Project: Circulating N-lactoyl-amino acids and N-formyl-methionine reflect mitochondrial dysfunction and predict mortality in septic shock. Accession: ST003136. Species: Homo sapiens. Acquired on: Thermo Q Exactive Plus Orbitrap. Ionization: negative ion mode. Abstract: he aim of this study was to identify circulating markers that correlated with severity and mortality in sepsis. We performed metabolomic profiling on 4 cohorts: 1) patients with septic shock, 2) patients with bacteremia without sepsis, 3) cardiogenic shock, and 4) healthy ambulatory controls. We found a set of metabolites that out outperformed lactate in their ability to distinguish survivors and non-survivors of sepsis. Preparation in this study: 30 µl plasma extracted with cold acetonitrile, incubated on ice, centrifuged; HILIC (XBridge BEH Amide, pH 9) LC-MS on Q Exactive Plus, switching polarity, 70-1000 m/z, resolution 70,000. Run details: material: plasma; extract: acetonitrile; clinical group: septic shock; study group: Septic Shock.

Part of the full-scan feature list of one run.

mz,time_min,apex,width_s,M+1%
333.653,2.18,5.9e4,13,-
303.681,2.18,5.4e4,13,-
321.009,2.18,5.3e4,11,-
451.234,2.20,4.0e5,15,24
257.078,2.20,2.3e5,12,-
353.179,2.20,2.0e5,33,-
455.175,2.20,1.8e5,21,18
114.986,2.20,1.8e5,15,-
122.033,2.20,1.2e5,17,-
200.797,2.20,1.1e5,12,-
580.362,2.20,1.0e5,23,-
465.703,2.20,9.1e4,25,-
434.218,2.20,8.8e4,14,-
323.007,2.20,7.4e4,11,-
147.066,2.20,6.8e4,14,-
351.145,2.20,5.6e4,30,-
245.763,2.20,5.0e4,11,-
292.691,2.20,4.6e4,7,-
108.274,2.20,4.3e4,15,-
179.930,2.20,4.0e4,11,-
463.153,2.20,4.0e4,10,-
180.842,2.22,1.2e6,17,-
230.977,2.22,3.3e5,10,-
455.069,2.22,3.1e5,19,-
113.061,2.22,1.4e5,20,-
241.083,2.22,1.1e5,13,-
197.057,2.22,1.1e5,12,-
473.040,2.22,5.6e4,17,-
160.922,2.22,5.4e4,15,-
461.155,2.22,4.8e4,11,-
112.052,2.22,4.2e4,6,-
576.249,2.22,4.2e4,13,-
226.761,2.22,4.0e4,12,-
159.041,2.22,4.0e4,7,-
108.773,2.22,4.0e4,15,-
182.840,2.22,3.9e4,15,-
273.972,2.24,1.1e6,11,11
457.067,2.24,3.1e5,18,25
311.223,2.24,3.1e5,26,26
135.045,2.24,3.0e5,18,-
